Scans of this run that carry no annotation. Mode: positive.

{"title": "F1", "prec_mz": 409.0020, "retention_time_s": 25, "peak_mz": [377.008,321.016,335.034,391.023,303.008,349.014,293.021,200.002,359.002,305.023,292.991,336.034,363.026,261.008,307.032,370.037,201.003,331.001,322.026,141.994,304.013,251.010,378.008,226.013,157.985,236.993,277.033,376.030], "ab": [100,71,47,45,29,23,19,19,17,16,15,14,14,13,12,11,11,10,10,10,9,8,8,7,7,7,7,7]}

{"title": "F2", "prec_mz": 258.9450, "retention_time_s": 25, "peak_mz": [219.024,218.978,240.015,141.998,184.007,196.014,140.002,157.988,217.006,132.940,242.067,140.983,214.074,212.982,178.019,221.990,198.072,220.997,137.967,222.008,155.024,242.099,173.968,174.996,118.902,212.045,208.995,132.974], "ab": [100,78,50,45,36,35,34,34,33,32,29,28,28,25,24,24,24,22,22,22,21,21,20,20,19,19,18,18]}

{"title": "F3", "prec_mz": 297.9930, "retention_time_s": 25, "peak_mz": [258.989,212.984,215.002,166.980,170.987,194.974,214.973,141.995,256.020,259.983,227.986,197.006,182.972,168.999,167.985,186.982,252.025,172.864,151.000,168.971,257.987,213.987,240.983,156.010,170.036,139.980,196.989,211.990], "ab": [100,81,29,23,22,21,18,16,13,13,11,10,10,10,9,9,9,9,8,7,7,7,6,6,6,6,6,6]}

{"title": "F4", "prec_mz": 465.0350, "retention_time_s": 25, "peak_mz": [349.015,405.037,391.023,321.020,432.052,335.034,375.025,349.048,404.058,393.040,321.057,433.037,293.025,406.045,292.995,350.016,261.002,377.046,319.033,350.050,307.033,448.052,331.044,387.045,368.039,307.998,268.008,348.022], "ab": [100,62,57,53,31,29,27,22,19,18,18,18,17,15,14,13,13,12,10,10,10,10,9,9,8,8,8,7]}

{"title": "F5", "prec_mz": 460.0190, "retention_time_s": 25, "peak_mz": [306.997,321.017,301.022,179.974,377.011,445.047,122.019,305.005,349.011,207.962,182.942,406.073,263.013,223.960,389.052,417.064,319.325,433.091,445.069,377.923,273.024,396.031,197.005,429.051,347.033,177.975,280.987,175.083], "ab": [100,38,33,25,24,23,23,21,19,17,16,16,14,13,13,12,12,12,12,12,11,10,10,10,10,9,9,9]}

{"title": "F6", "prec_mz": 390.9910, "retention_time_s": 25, "peak_mz": [261.006,200.001,321.019,349.013,116.952,141.995,243.985,198.995,377.014,243.011,349.038,218.986,198.051,277.033,170.994,221.034,268.179,335.032,215.975,347.025,234.001,169.991,142.993,264.995,184.031,376.030,112.991,302.954], "ab": [100,74,54,45,43,43,38,36,33,31,30,29,28,28,27,27,25,24,24,24,23,23,22,22,22,22,21,21]}

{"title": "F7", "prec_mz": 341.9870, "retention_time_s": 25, "peak_mz": [298.037,301.071,252.032,300.064,141.989,182.974,216.897,301.024,279.011,214.028,139.979,280.030,228.984,164.978,208.008,157.990,181.964,303.006,268.025,304.979,253.035,199.999,299.000,300.079,124.992,188.988,278.036,216.886], "ab": [100,46,38,33,26,24,24,22,18,18,18,16,16,15,15,14,14,13,13,13,12,12,12,12,12,11,11,11]}

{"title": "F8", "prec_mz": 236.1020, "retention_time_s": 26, "peak_mz": [156.959,197.983,193.929,196.009,175.920,155.973,139.983,195.980,199.029,131.070,219.999,163.964,198.988,174.963,207.071,178.100,197.004,192.987,142.044,151.983,194.089,210.062,170.910,114.954,94.038,96.044,114.947,123.049], "ab": [100,91,84,81,71,39,38,37,35,33,33,31,30,28,27,27,27,27,26,25,23,23,22,21,21,21,20,20]}

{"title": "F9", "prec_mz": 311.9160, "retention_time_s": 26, "peak_mz": [180.087,157.990,136.062,141.997,139.978,208.989,271.994,195.987,274.902,213.994,199.986,165.989,142.999,205.006,195.998,151.009,274.013,122.975,181.086,160.975,208.038,180.998,241.028,194.972,227.002,174.994,209.036,222.072], "ab": [100,12,12,11,11,10,9,9,9,8,7,6,5,5,5,5,5,5,5,5,5,5,4,4,4,4,4,4]}

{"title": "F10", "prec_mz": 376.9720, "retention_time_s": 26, "peak_mz": [335.032,174.970,362.059,261.003,200.000,311.908,197.982,251.013,299.017,127.044,336.175,198.987,201.985,298.834,293.222,157.034,126.996,275.017,336.037,241.992,359.052,187.997,200.032,157.102,169.894,242.999,303.005,214.036], "ab": [100,52,39,35,33,29,26,25,23,22,22,22,21,21,21,20,20,18,18,17,17,16,16,16,16,16,16,16]}

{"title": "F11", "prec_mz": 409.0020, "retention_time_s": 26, "peak_mz": [199.999,261.006,335.033,141.995,377.010,391.018,321.018,328.051,307.037,214.018,157.988,286.038,201.009,139.982,202.002,242.995,184.005,218.995,200.991,363.027,226.017,203.996,349.014,378.015,213.998,143.992,317.020,293.025], "ab": [100,55,52,52,33,28,26,24,23,21,21,18,17,16,16,15,15,14,14,13,13,13,12,12,11,10,10,10]}

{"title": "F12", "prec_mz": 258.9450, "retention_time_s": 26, "peak_mz": [218.004,129.081,157.991,171.011,184.008,175.976,187.103,217.966,137.019,194.974,243.963,172.945,141.996,244.124,217.002,198.037,129.109,126.943,201.918,182.041,199.942,149.969,219.012,137.958,139.042,177.971,219.023,128.947], "ab": [100,94,75,68,64,60,60,57,57,56,54,54,52,52,50,43,42,41,38,37,37,37,37,36,36,35,35,34]}

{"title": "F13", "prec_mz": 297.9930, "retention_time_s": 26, "peak_mz": [258.991,212.981,261.012,255.041,166.976,214.991,283.039,141.996,197.988,258.000,194.971,185.989,195.008,180.986,200.003,210.985,256.014,280.026,256.979,211.989,259.997,256.044,160.068,126.956,254.028,264.988,222.059,228.041], "ab": [100,52,28,23,21,21,19,19,17,16,16,16,16,16,16,15,15,15,15,15,14,14,13,12,12,12,12,12]}

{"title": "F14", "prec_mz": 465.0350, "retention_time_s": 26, "peak_mz": [405.041,391.028,335.034,321.018,349.037,349.013,258.984,391.007,259.998,393.035,433.046,350.045,349.057,344.026,347.032,322.030,359.038,430.915,322.018,335.046,268.018,261.016,433.024,199.942,379.010,404.053,299.079,301.056], "ab": [100,75,60,43,35,35,30,28,25,23,22,22,20,20,20,19,18,17,17,16,16,16,16,15,15,15,15,15]}

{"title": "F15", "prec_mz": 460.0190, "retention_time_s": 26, "peak_mz": [306.999,179.973,263.007,317.020,175.084,301.025,122.022,377.009,211.014,388.052,207.971,155.978,237.010,412.927,418.058,274.032,139.951,275.016,283.038,305.010,195.935,230.996,256.061,335.053,207.957,188.968,288.991,349.013], "ab": [100,35,28,24,23,22,21,21,18,17,17,17,16,15,15,14,13,13,13,12,11,11,11,11,10,10,10,10]}

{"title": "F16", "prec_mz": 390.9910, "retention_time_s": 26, "peak_mz": [261.006,169.990,113.964,141.994,199.997,217.996,157.992,161.967,242.995,221.033,249.034,321.018,328.049,198.046,183.032,184.022,215.973,293.030,222.037,186.975,170.975,345.015,283.033,268.179,201.960,265.024,349.014,177.959], "ab": [100,45,33,32,29,26,23,22,21,21,20,19,19,19,19,18,18,18,17,17,17,16,16,15,15,15,14,14]}

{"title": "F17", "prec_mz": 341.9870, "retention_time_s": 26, "peak_mz": [298.037,252.031,141.996,279.020,297.032,280.027,182.972,299.041,228.979,300.065,124.990,157.993,268.013,250.022,253.031,300.038,210.970,297.051,301.026,199.999,226.019,210.992,227.995,139.980,302.001,302.021,262.020,227.965], "ab": [100,32,19,19,19,12,12,11,10,9,9,9,8,7,7,7,6,6,5,5,5,4,4,4,4,4,4,3]}

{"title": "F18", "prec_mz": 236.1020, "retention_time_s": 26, "peak_mz": [197.986,155.973,196.997,196.007,199.001,193.929,198.005,197.009,197.040,126.952,157.978,198.973,210.001,154.002,98.979,173.985,174.964,152.906,156.961,193.992,156.950,196.061,195.927,220.997,167.997,149.987,205.068,124.037], "ab": [100,63,54,41,39,37,37,17,17,16,16,13,13,12,12,12,11,11,10,10,10,9,9,9,9,8,8,8]}

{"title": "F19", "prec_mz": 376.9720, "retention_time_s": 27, "peak_mz": [199.999,157.989,335.036,226.016,141.997,139.978,354.058,321.027,128.965,336.174,185.165,201.004,125.997,319.001,140.967,302.022,335.013,208.010,254.005,250.991,293.028,216.990,180.004,259.009,335.164,213.973,336.037,136.057], "ab": [100,62,30,24,23,19,19,18,18,17,17,17,17,17,16,16,16,15,15,14,14,14,14,14,14,13,13,13]}

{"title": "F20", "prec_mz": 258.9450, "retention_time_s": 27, "peak_mz": [184.003,200.002,217.002,220.030,141.995,196.011,179.973,139.982,155.977,221.038,200.046,156.983,177.997,240.019,216.085,242.034,146.973,218.994,174.037,210.985,177.972,212.035,214.089,169.987,72.938,155.989,180.010,213.054], "ab": [100,76,59,57,54,48,46,46,38,37,30,30,26,26,26,25,25,25,24,24,23,23,22,21,21,20,20,20]}

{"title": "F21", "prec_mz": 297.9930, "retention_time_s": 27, "peak_mz": [258.989,200.001,212.982,215.002,214.985,252.028,256.016,141.996,257.002,214.030,170.042,157.988,211.998,182.974,252.040,217.001,154.981,254.056,166.975,212.993,171.968,256.960,180.013,257.987,101.010,184.991,126.948,196.990], "ab": [100,36,34,34,30,29,26,25,25,22,22,20,19,18,16,14,13,13,12,12,12,11,10,10,10,9,9,9]}

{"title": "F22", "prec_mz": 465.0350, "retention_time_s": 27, "peak_mz": [321.019,405.039,349.015,433.039,377.053,391.034,349.056,268.014,217.994,393.034,349.040,202.022,377.027,335.028,347.038,292.984,391.019,423.046,404.064,161.969,341.929,350.049,214.991,375.031,367.021,317.019,265.035,348.998], "ab": [100,95,49,41,37,31,30,29,28,26,24,24,22,22,20,20,19,19,19,18,18,18,18,17,17,16,16,15]}

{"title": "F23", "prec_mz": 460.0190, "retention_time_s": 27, "peak_mz": [306.999,223.966,312.002,418.060,377.002,175.091,232.922,174.079,207.966,314.909,288.999,268.007,301.026,157.989,269.083,261.008,260.034,140.988,391.019,376.048,199.978,238.980,343.784,254.914,333.013,274.028,306.984,445.017], "ab": [100,58,58,56,52,45,39,37,33,31,30,29,27,27,26,26,26,26,24,24,23,23,23,23,23,22,22,22]}

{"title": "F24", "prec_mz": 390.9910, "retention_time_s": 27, "peak_mz": [221.038,169.990,131.976,113.964,217.994,200.000,249.030,141.993,293.025,283.038,265.028,112.955,155.003,157.991,268.180,161.963,106.065,211.014,186.974,222.040,177.964,178.966,158.994,129.980,161.974,227.011,230.970,125.999], "ab": [100,77,58,54,42,37,31,29,22,22,20,19,19,18,16,14,14,14,14,13,13,13,13,12,12,12,12,12]}

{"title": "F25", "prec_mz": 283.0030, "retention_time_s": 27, "peak_mz": [239.061,195.070,141.995,257.071,157.990,184.005,213.080,200.002,139.980,240.062,196.072,185.985,136.062,241.027,242.033,245.006,156.986,240.077,197.986,140.987,198.993,139.999], "ab": [100,69,25,25,16,15,15,13,11,9,7,7,6,6,5,4,4,4,3,3,3,3]}

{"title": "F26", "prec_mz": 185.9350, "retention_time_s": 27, "peak_mz": [144.021,146.036,145.990,107.068,168.923,143.981,169.038,115.053,162.049,157.101,153.002,128.028,170.979,99.969,170.042,156.021,170.003,148.004,98.017,123.016,142.937,143.087], "ab": [100,88,88,57,56,54,50,45,43,41,41,40,35,34,33,31,29,29,28,28,28,28]}

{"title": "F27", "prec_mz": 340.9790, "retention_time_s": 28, "peak_mz": [298.038,252.032,228.979,182.975,280.028,141.995,299.040,297.040,279.026,210.966,157.991,253.029,296.039,297.021,250.019,281.029,279.013,300.040], "ab": [100,35,18,16,16,15,14,9,8,7,7,7,6,6,6,6,5,4]}

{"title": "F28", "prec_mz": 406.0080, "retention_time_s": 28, "peak_mz": [200.002,303.007,243.989,275.011,141.994,335.033,391.027,212.985,212.000,242.012,299.021,307.045,304.007,273.007,244.991,202.004,157.992,301.025,185.986,201.002,214.001,377.006,285.998,214.018,286.012,139.981,169.990,321.022], "ab": [100,60,53,52,41,32,30,16,12,12,12,11,11,10,10,10,10,10,9,9,8,8,8,8,8,8,7,7]}

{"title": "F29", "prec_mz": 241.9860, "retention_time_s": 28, "peak_mz": [200.000,157.991,139.980,201.002,141.995,156.010,169.988,202.008,112.956,185.983,201.956,159.969,202.987,126.001,155.966,225.033,174.037,163.974,140.988,142.986,202.034,200.968,70.064,101.980,155.977,68.049,210.077,205.005], "ab": [100,27,24,23,23,17,15,14,12,10,9,9,8,8,8,7,7,6,5,5,5,5,5,4,4,4,4,4]}

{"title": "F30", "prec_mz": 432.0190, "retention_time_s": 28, "peak_mz": [335.032,391.027,377.010,303.024,307.036,390.034,389.047,334.997,260.999,303.004,329.020,221.047,347.047,363.028,347.025,199.976,258.990,222.011,336.042,311.062,317.019,373.029,308.056,217.995,300.027,200.011,283.993,278.700], "ab": [100,99,61,57,52,41,34,33,33,31,28,27,26,25,24,22,22,21,20,20,20,20,20,19,19,19,18,18]}

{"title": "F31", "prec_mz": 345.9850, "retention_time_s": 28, "peak_mz": [141.998,299.040,185.984,199.997,256.038,157.989,300.040,169.989,217.994,254.034,282.028,140.990,139.983,307.984,161.968,131.975,155.984,302.030,200.010,179.953,284.027,281.022,253.021,221.038,202.020,253.038,266.027,155.001], "ab": [100,91,78,68,67,65,58,52,38,36,30,28,27,25,23,23,23,22,22,21,21,21,21,21,20,18,18,18]}

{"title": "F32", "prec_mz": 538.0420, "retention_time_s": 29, "peak_mz": [520.051,474.060,433.030,492.056,446.062,494.069,389.040,377.045,521.056,418.057,510.049,464.060,522.054,418.081,407.065,475.065,520.088,348.971,415.033,460.052,430.055,510.065,402.074,235.944,266.006,466.068,193.032,419.080], "ab": [100,88,53,34,33,31,23,22,20,18,17,17,16,13,12,11,11,10,10,9,9,8,8,8,7,7,7,7]}

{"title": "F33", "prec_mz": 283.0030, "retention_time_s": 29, "peak_mz": [239.061,195.071,141.996,157.991,257.071,184.005,185.984,241.026,213.079,139.979,240.064,200.003,243.025,140.984,197.973,242.039,241.066,268.084,197.007,245.061,169.996,196.009,196.073,155.973,140.005,158.994], "ab": [100,63,41,27,24,22,18,14,11,11,11,10,9,8,7,7,6,5,5,4,4,4,3,3,3,3]}

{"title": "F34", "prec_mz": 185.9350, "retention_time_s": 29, "peak_mz": [146.041,103.001,126.059,113.966,145.052,147.042,168.927,170.030,148.036,144.006,140.029,100.034,144.020,144.039,168.105,111.031,145.969,169.048,121.007,95.051,132.046,111.945,137.967,124.026,145.005,138.911,146.028,129.007], "ab": [100,87,60,50,44,39,36,35,34,33,28,27,25,25,25,24,24,24,23,23,21,21,21,21,20,20,20,19]}

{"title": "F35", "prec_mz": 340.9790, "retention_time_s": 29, "peak_mz": [298.037,252.031,280.028,141.996,228.979,297.030,182.974,210.968,296.040,279.023,299.033,157.987,299.048,300.036,301.072,184.003,250.036,139.978,298.062,278.028,124.989,70.067], "ab": [100,33,28,15,12,12,10,9,8,8,8,6,6,5,5,5,4,4,4,4,3,3]}

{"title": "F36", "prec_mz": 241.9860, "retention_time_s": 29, "peak_mz": [200.000,141.993,139.980,156.013,200.973,157.989,202.002,201.955,200.993,225.030,140.985,201.004,213.974,155.978,68.051,169.990,185.978,226.028,203.990,114.948,159.968,225.041,72.938,200.023,142.003,113.967,112.956,228.086], "ab": [100,30,24,16,15,11,10,10,9,9,9,9,8,8,8,8,8,7,7,6,6,5,5,5,5,5,5,5]}

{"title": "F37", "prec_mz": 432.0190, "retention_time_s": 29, "peak_mz": [335.034,334.991,303.017,391.027,329.020,376.996,347.027,293.025,229.982,155.988,275.032,291.005,198.992,240.019,376.014,237.991,321.013,199.999,130.051,166.007,295.986,352.996,174.957,390.036,221.036,351.104,317.018,319.027], "ab": [100,72,41,39,32,29,27,27,23,22,21,21,21,19,18,18,17,17,16,15,15,14,14,14,14,14,14,14]}

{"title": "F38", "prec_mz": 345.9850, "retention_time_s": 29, "peak_mz": [141.995,299.039,185.984,200.001,253.032,300.040,169.990,301.039,139.980,157.986,113.963,228.984,219.971,302.029,313.024,212.017,254.027,243.994,186.992,298.034,229.977,238.976,172.980,288.023,131.974,202.015,161.969,177.959], "ab": [100,71,56,53,29,26,25,21,21,20,19,19,18,17,16,15,15,15,14,14,13,12,12,12,12,12,11,11]}

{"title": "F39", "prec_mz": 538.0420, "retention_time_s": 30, "peak_mz": [520.054,474.066,433.035,268.011,207.964,521.052,391.029,377.038,522.068,464.060,446.057,389.050,538.047,446.078,112.038,430.077,475.055,418.060,512.078,311.999,510.066,492.056,465.063,240.022,316.988,319.983,363.980,473.079], "ab": [100,44,37,36,31,30,25,25,24,23,23,22,20,17,16,15,14,14,14,14,14,13,12,12,12,11,11,11]}

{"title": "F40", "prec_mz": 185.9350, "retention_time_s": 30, "peak_mz": [144.024,146.040,75.008,85.983,128.030,123.062,145.008,106.068,148.992,169.037,146.055,141.064,144.044,132.068,144.036,102.998,109.025,97.088,126.016,140.936,143.989,150.008,83.953,68.968,168.920,132.045,99.975,111.965], "ab": [100,83,60,47,44,43,37,34,30,30,29,28,27,26,26,23,23,22,22,22,21,21,21,21,21,19,19,19]}

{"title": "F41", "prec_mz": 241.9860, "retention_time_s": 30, "peak_mz": [200.002,139.979,141.993,157.990,156.010,140.988,225.032,155.978,200.998,202.993,123.984,202.003,169.990,227.062,171.970,124.041,200.977,159.972,112.959,68.047,158.991,139.999,185.986,201.014,180.004,203.987,184.979,138.975], "ab": [100,42,39,33,29,26,24,23,21,18,14,14,14,13,12,12,11,11,10,9,9,9,9,8,8,8,7,7]}

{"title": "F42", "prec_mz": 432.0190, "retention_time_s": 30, "peak_mz": [334.995,291.004,335.034,377.011,391.024,349.001,243.988,199.999,321.026,198.993,242.978,304.024,274.020,366.052,275.033,307.041,303.008,388.054,200.988,394.305,347.037,349.966,329.039,376.008,329.016,318.029,265.027,349.023], "ab": [100,73,65,35,29,27,27,26,26,25,24,23,23,21,21,20,20,20,19,19,18,18,17,16,15,15,15,13]}

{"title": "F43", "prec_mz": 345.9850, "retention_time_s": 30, "peak_mz": [141.994,300.040,299.042,185.985,200.001,302.028,305.031,254.036,282.023,242.990,113.962,281.027,143.995,236.002,301.029,157.992,159.988,211.977,139.978,183.981,256.020,287.064,169.991,275.014,307.011,170.970,226.978,162.056], "ab": [100,90,83,71,34,28,22,19,17,16,16,16,15,15,14,14,14,13,13,13,12,12,11,11,11,10,10,9]}

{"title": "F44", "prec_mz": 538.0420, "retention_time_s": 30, "peak_mz": [433.037,520.053,474.059,495.921,475.062,389.055,347.971,492.060,349.015,268.006,473.071,391.036,415.015,312.002,319.023,349.042,335.175,352.055,281.987,215.998,377.035,445.003,191.904,427.083,255.999,268.016,175.092,505.009], "ab": [100,93,91,52,50,42,42,41,39,36,33,32,32,32,32,32,31,30,25,25,24,24,22,22,22,20,19,19]}

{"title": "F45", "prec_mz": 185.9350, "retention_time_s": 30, "peak_mz": [144.022,146.039,170.088,128.024,163.020,149.011,145.098,170.005,116.030,144.035,143.966,118.046,170.978,147.987,164.045,84.997,106.061,111.091,134.041,102.951,159.068,172.076,94.033,126.971,138.905,160.074,112.077,145.030], "ab": [100,94,30,27,22,22,19,15,14,14,13,13,13,13,11,10,10,10,10,9,8,8,8,7,7,7,7,7]}

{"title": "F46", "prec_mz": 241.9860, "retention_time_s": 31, "peak_mz": [200.001,141.996,156.012,139.979,201.003,157.990,200.973,225.033,155.974,202.000,158.992,100.954,227.062,124.039,226.034,202.996,112.956,201.979,82.946,181.993,140.000,169.989,203.997,201.958,127.952,159.991,138.005,113.983], "ab": [100,49,39,35,31,29,24,19,18,14,13,13,12,11,10,10,10,9,9,9,8,8,7,7,7,7,7,7]}

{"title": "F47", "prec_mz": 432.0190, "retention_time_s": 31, "peak_mz": [334.995,291.008,376.014,347.011,242.976,229.989,335.038,136.067,217.005,377.013,303.016,391.032,373.023,275.030,374.029,349.015,321.028,319.026,290.986,300.948,243.978,142.968,216.996,250.992,347.029,329.011,252.893,139.984], "ab": [100,84,51,40,37,34,26,24,22,21,21,21,20,19,17,17,17,16,15,13,13,13,13,12,12,12,12,12]}

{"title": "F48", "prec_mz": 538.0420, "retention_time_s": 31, "peak_mz": [268.013,313.012,312.003,299.963,474.052,475.067,350.021,136.063,446.064,286.023,459.014,377.044,278.021,300.980,223.992,283.054,212.915,269.014,474.086,277.028,226.992,458.985,274.994,379.001,181.148,368.962,410.026,520.046], "ab": [100,79,69,68,65,64,61,54,46,46,44,43,43,43,42,42,41,40,40,39,39,37,37,36,36,36,33,33]}

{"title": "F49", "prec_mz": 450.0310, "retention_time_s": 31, "peak_mz": [248.995,190.990,275.032,262.004,303.009,136.062,274.024,240.020,167.003,235.984,406.072,432.062,261.015,291.026,404.054,432.043,249.997,217.005,234.974,199.999,303.027,302.055,156.980,259.000,391.020,334.045,275.008,196.003], "ab": [100,37,33,27,20,20,19,19,18,16,14,13,13,11,10,10,10,10,10,10,9,9,9,9,8,8,8,8]}

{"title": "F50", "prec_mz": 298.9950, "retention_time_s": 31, "peak_mz": [212.983,258.991,214.998,252.031,200.002,141.995,259.026,166.978,269.974,170.041,157.992,283.043,256.972,257.014,214.980,182.973,256.998,281.046,254.035,210.970,216.987,155.972,200.943,197.010,185.986,257.989,194.972,168.994], "ab": [100,77,59,51,43,42,25,21,21,20,19,19,19,18,16,15,15,14,13,12,11,11,10,10,10,9,9,9]}

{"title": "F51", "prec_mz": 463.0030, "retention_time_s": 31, "peak_mz": [306.999,405.037,349.012,335.031,223.965,391.023,321.022,301.032,175.086,207.970,404.064,179.970,122.023,263.009,291.026,194.957,350.017,240.018,317.019,308.008,301.015,418.071,268.017,330.026,289.979,174.074,294.010,349.047], "ab": [100,64,34,31,31,30,29,28,25,24,23,21,20,19,19,19,17,16,16,15,14,13,13,13,12,12,12,12]}

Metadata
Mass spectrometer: Xevo TQ MS
Sample: run type: pooled QC
Study: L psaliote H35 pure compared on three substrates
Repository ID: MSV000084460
